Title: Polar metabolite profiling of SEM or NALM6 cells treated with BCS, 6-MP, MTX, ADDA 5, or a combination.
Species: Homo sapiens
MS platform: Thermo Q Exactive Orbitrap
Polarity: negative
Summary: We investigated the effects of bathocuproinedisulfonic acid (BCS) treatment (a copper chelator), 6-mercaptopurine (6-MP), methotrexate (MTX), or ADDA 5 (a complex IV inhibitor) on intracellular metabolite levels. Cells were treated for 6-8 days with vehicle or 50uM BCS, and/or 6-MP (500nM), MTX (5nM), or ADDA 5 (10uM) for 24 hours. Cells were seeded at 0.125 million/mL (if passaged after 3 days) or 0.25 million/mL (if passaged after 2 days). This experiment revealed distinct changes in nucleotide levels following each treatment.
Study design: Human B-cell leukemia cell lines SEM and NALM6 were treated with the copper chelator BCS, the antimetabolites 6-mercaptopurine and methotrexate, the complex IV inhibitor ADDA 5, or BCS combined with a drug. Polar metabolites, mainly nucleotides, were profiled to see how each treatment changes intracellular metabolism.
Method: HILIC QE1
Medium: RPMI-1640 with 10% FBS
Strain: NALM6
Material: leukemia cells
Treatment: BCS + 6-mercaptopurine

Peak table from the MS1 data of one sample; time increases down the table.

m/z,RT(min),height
87.009,9.74,1.9e6
319.012,9.74,1.8e6
201.004,9.74,1.7e6
364.006,9.74,6.7e5
318.016,9.74,4.4e5
345.058,9.77,1.9e6
161.046,9.77,1.2e6
192.052,9.77,9.1e5
273.073,9.78,3.0e6
138.020,9.79,2.5e6
465.089,9.79,9.3e5
170.994,9.85,1.5e6
94.981,9.87,3.6e6
321.047,9.89,4.3e5
127.004,9.90,4.8e6
365.084,9.90,4.5e6
426.955,9.90,4.1e6
182.010,9.90,4.0e6
578.960,9.90,3.1e6
306.986,9.90,2.9e6
257.982,9.90,2.4e6
335.074,9.90,1.1e6
266.089,9.90,1.0e6
396.961,9.90,1.0e6
366.971,9.90,1.0e6
165.041,9.90,9.7e5
109.041,9.90,9.4e5
255.233,9.90,9.1e5
338.074,9.90,8.2e5
379.966,9.90,7.6e5
152.989,9.90,7.3e5
335.976,9.90,6.5e5
140.035,9.90,5.3e5
212.075,9.90,5.0e5
197.003,9.90,4.9e5
135.056,9.90,4.4e5
174.017,9.95,2.1e6
73.017,9.95,2.1e6
103.004,9.95,1.3e6
76.988,9.95,1.1e6
88.004,9.95,9.7e5
144.006,9.95,6.6e5
100.017,9.95,5.1e5
99.033,9.95,4.8e5
180.027,9.95,4.4e5
128.012,9.95,4.3e5
129.031,9.98,6.1e5
351.038,10.01,2.0e6
164.057,10.01,1.8e6
157.012,10.01,1.7e6
228.997,10.01,1.6e6
379.033,10.01,1.6e6
307.048,10.01,1.4e6
227.961,10.01,1.4e6
279.053,10.01,1.2e6
335.017,10.01,6.7e5
306.052,10.01,4.3e5
75.009,10.09,5.8e6
127.004,10.09,5.6e6
393.013,10.09,5.4e6
208.018,10.09,5.1e6
137.034,10.09,5.1e6
306.986,10.09,4.8e6
437.019,10.09,3.8e6
88.988,10.09,3.5e6
351.038,10.09,3.4e6
106.996,10.09,3.3e6
257.982,10.09,3.0e6
332.063,10.09,2.9e6
117.019,10.09,2.9e6
365.084,10.09,2.7e6
89.025,10.09,2.7e6
456.994,10.09,2.7e6
101.024,10.09,2.6e6
96.970,10.09,2.4e6
110.025,10.09,2.4e6
565.049,10.09,2.3e6
123.999,10.09,2.2e6
99.009,10.09,2.2e6
307.048,10.09,2.1e6
379.033,10.09,2.1e6
228.997,10.09,2.0e6
87.009,10.09,1.8e6
173.009,10.09,1.7e6
407.029,10.09,1.7e6
415.037,10.09,1.7e6
279.053,10.09,1.7e6
72.993,10.09,1.7e6
88.004,10.09,1.4e6
227.961,10.09,1.4e6
392.016,10.09,1.4e6
126.020,10.09,1.3e6
458.041,10.09,1.3e6
122.025,10.09,1.2e6
129.031,10.09,1.1e6
155.993,10.09,1.1e6
335.017,10.09,9.5e5
302.052,10.09,9.4e5
350.042,10.09,9.3e5
255.233,10.09,9.1e5
381.982,10.09,9.0e5
348.058,10.09,8.1e5
335.976,10.09,7.7e5
263.476,10.09,7.6e5
85.030,10.09,7.6e5
338.073,10.09,7.3e5
161.009,10.09,7.2e5
382.966,10.09,7.1e5
134.048,10.09,6.7e5
153.031,10.09,6.6e5
86.025,10.09,6.3e5
310.989,10.09,6.2e5
328.031,10.09,6.2e5
364.991,10.09,5.8e5
130.023,10.09,5.7e5
146.046,10.09,5.5e5
378.037,10.09,5.3e5
110.991,10.09,5.3e5
293.177,10.09,5.2e5
438.982,10.09,5.2e5
83.025,10.09,5.1e5
306.052,10.09,5.0e5
534.972,10.09,4.9e5
71.014,10.09,4.9e5
239.004,10.09,4.8e5
152.035,10.09,4.7e5
200.998,10.09,4.7e5
266.088,10.09,4.5e5
366.069,10.09,4.4e5
278.057,10.09,4.4e5
426.955,10.14,5.3e6
505.989,10.14,5.2e6
368.009,10.14,4.7e6
393.013,10.14,4.5e6
306.986,10.14,4.2e6
351.038,10.14,2.7e6
578.960,10.14,2.6e6
257.982,10.14,2.4e6
332.063,10.14,2.3e6
565.049,10.14,2.3e6
365.084,10.14,2.2e6
456.994,10.14,2.1e6
407.028,10.14,1.6e6
308.979,10.14,1.2e6
228.997,10.14,1.2e6
279.053,10.14,1.1e6
527.958,10.14,1.1e6
362.052,10.14,1.1e6
415.037,10.14,9.6e5
109.041,10.14,9.0e5
426.023,10.14,8.4e5
255.233,10.14,8.3e5
402.996,10.14,7.0e5
438.023,10.14,5.9e5
366.069,10.14,5.8e5
259.985,10.14,5.6e5
283.264,10.14,5.2e5
602.988,10.14,4.4e5
576.031,10.14,4.4e5
103.004,10.31,1.5e6
133.014,10.31,1.4e6
335.074,10.31,1.0e6
228.997,10.31,8.8e5
172.958,10.31,8.2e5
211.002,10.31,6.2e5
85.004,10.31,5.5e5
365.084,10.31,4.6e5
257.982,10.33,1.2e6
163.025,10.33,4.4e6
94.981,10.33,3.3e6
191.020,10.33,4.5e5
357.970,10.39,4.3e6
306.986,10.39,3.7e6
368.009,10.39,3.1e6
257.982,10.39,2.1e6
106.996,10.39,2.1e6
426.955,10.39,1.8e6
123.999,10.39,1.8e6
505.989,10.39,1.6e6
154.015,10.39,1.4e6
407.028,10.39,1.3e6
335.074,10.39,1.2e6
201.052,10.39,1.1e6
228.997,10.39,1.0e6
341.073,10.39,8.9e5
154.999,10.39,8.6e5
255.233,10.39,8.5e5
135.035,10.39,8.0e5
135.024,10.39,7.0e5
279.053,10.39,6.8e5
335.017,10.39,6.6e5
263.476,10.39,6.2e5
365.084,10.39,6.0e5
302.052,10.39,5.9e5
212.075,10.39,4.8e5
114.020,10.39,4.6e5
293.176,10.39,4.5e5
406.032,10.39,4.4e5
259.023,10.39,4.3e5
549.970,10.39,4.2e5
363.069,10.39,4.2e5
257.982,10.47,1.8e6
84.009,10.47,5.6e5
364.991,10.47,4.6e5
134.047,10.47,4.4e5
115.004,10.50,2.3e6
73.017,10.50,1.6e6
174.017,10.50,1.5e6
136.040,10.50,9.5e5
76.988,10.50,5.2e5
144.006,10.50,4.6e5
127.004,10.52,2.3e6
129.039,10.52,4.8e5
283.265,10.52,4.8e5
134.047,10.52,4.4e5
94.981,10.55,3.9e6
80.965,10.55,5.8e5
334.011,10.58,2.3e6
246.991,10.58,1.4e6
422.040,10.58,1.3e6
263.022,10.58,6.1e5
334.023,10.58,5.2e5
421.043,10.58,4.6e5
127.999,10.61,3.0e6
111.009,10.61,2.2e6
117.019,10.61,1.5e6
145.014,10.63,6.4e6
129.019,10.63,6.4e6
175.025,10.63,5.8e6
105.019,10.63,3.1e6
75.009,10.63,2.7e6
106.996,10.63,2.6e6
395.969,10.63,2.6e6
404.028,10.63,2.4e6
101.025,10.63,2.0e6
87.009,10.63,1.7e6
96.970,10.63,1.7e6
99.009,10.63,1.6e6
188.020,10.63,1.6e6
191.020,10.63,1.5e6
88.004,10.63,1.4e6
110.025,10.63,1.4e6
155.000,10.63,1.3e6
206.031,10.63,1.3e6
166.015,10.63,1.3e6
72.993,10.63,1.3e6
149.009,10.63,1.2e6
129.031,10.63,1.0e6
155.993,10.63,1.0e6
122.025,10.63,8.6e5
85.030,10.63,7.1e5
161.009,10.63,6.9e5
74.025,10.63,6.8e5
185.009,10.63,6.8e5
86.025,10.63,6.5e5
137.035,10.63,6.5e5
235.046,10.63,6.4e5
261.949,10.63,6.1e5
135.035,10.63,5.5e5
201.004,10.63,5.4e5
98.025,10.63,5.4e5
76.970,10.63,5.3e5
112.988,10.63,5.3e5
403.032,10.63,5.2e5
83.025,10.63,4.7e5
116.983,10.63,4.5e5
100.041,10.63,4.3e5
415.037,10.63,4.3e5
204.999,10.63,4.3e5
71.014,10.63,4.2e5
184.986,10.63,4.2e5
337.023,10.71,1.1e6
335.074,10.71,4.6e5
288.976,10.71,4.6e5
127.999,10.74,2.6e6
578.960,10.80,4.9e6
362.085,10.80,3.3e6
233.011,10.80,2.9e6
263.022,10.80,2.9e6
304.000,10.80,2.9e6
322.972,10.80,2.5e6
517.998,10.80,2.2e6
424.043,10.80,2.0e6
426.058,10.80,1.8e6
257.982,10.80,1.8e6
245.011,10.80,1.8e6
313.005,10.80,1.6e6
406.044,10.80,1.3e6
424.055,10.80,1.1e6
546.988,10.80,1.0e6
340.982,10.80,9.7e5
235.027,10.80,9.7e5
226.932,10.80,9.5e5
201.052,10.80,9.4e5
242.031,10.80,9.4e5
335.017,10.80,9.1e5
336.058,10.80,8.8e5
366.971,10.80,8.6e5
267.036,10.80,8.2e5
383.017,10.80,7.8e5
255.233,10.80,7.8e5
155.000,10.80,7.4e5
232.015,10.80,7.4e5
170.010,10.80,7.1e5
161.026,10.80,7.0e5
338.967,10.80,6.4e5
286.002,10.80,6.2e5
409.044,10.80,6.2e5
262.026,10.80,6.1e5
234.903,10.80,5.5e5
304.012,10.80,5.5e5
418.960,10.80,5.5e5
382.966,10.80,5.2e5
261.006,10.80,4.9e5
379.966,10.80,4.9e5
363.069,10.80,4.7e5
324.899,10.80,4.6e5
441.051,10.80,4.6e5
505.989,10.80,4.6e5
244.015,10.80,4.5e5
381.982,10.80,4.4e5
103.920,10.80,4.4e5
409.100,10.80,4.3e5
133.014,10.82,1.6e6
204.980,10.82,1.5e6
132.995,10.82,1.4e6
278.016,10.82,1.1e6
128.968,10.82,8.6e5
131.999,10.82,4.2e5
88.991,10.85,6.8e5
290.949,10.87,9.6e5
226.932,10.91,1.2e6
299.917,10.91,1.0e6
221.939,10.91,8.9e5
300.914,10.91,8.7e5
149.954,10.91,6.5e5
578.960,10.96,1.8e6
257.982,10.96,1.4e6
362.085,10.96,1.3e6
290.949,10.96,1.1e6
427.054,10.96,9.3e5
235.027,10.96,6.8e5
226.932,10.96,6.1e5
233.011,10.96,5.8e5
336.058,10.96,5.4e5
202.942,10.99,1.2e6
88.992,10.99,7.9e5
204.999,11.04,5.4e6
110.970,11.04,1.3e6
296.026,11.04,1.2e6
200.966,11.04,1.1e6
278.016,11.04,1.0e6
88.991,11.04,8.1e5
166.015,11.04,8.1e5
116.983,11.04,7.8e5
155.000,11.04,7.7e5
83.025,11.04,4.4e5
200.998,11.07,5.0e5
306.986,11.10,3.2e6
235.010,11.10,1.4e6
289.001,11.10,1.0e6
255.233,11.10,9.9e5
366.971,11.10,9.9e5
335.063,11.10,9.5e5
313.005,11.10,8.6e5
304.012,11.10,8.1e5
335.017,11.10,6.9e5
134.047,11.10,5.6e5
364.991,11.10,5.3e5
273.007,11.10,4.8e5
105.019,11.15,4.3e6
306.986,11.15,4.1e6
106.996,11.15,3.9e6
298.917,11.15,3.9e6
235.010,11.15,3.2e6
138.020,11.15,3.1e6
123.999,11.15,2.5e6
169.992,11.15,2.3e6
306.016,11.15,1.8e6
257.982,11.15,1.6e6
210.973,11.15,1.5e6
335.063,11.15,1.5e6
289.001,11.15,1.4e6
169.014,11.15,1.2e6
313.005,11.15,1.2e6
335.017,11.15,1.2e6
304.012,11.15,1.1e6
304.996,11.15,1.1e6
96.960,11.15,1.1e6
366.971,11.15,1.0e6
288.950,11.15,9.3e5
142.015,11.15,8.7e5
255.233,11.15,8.1e5
137.036,11.15,8.0e5
186.005,11.15,7.9e5
382.966,11.15,7.6e5
517.998,11.15,7.5e5
263.022,11.15,7.1e5
278.016,11.15,7.0e5
233.011,11.15,7.0e5
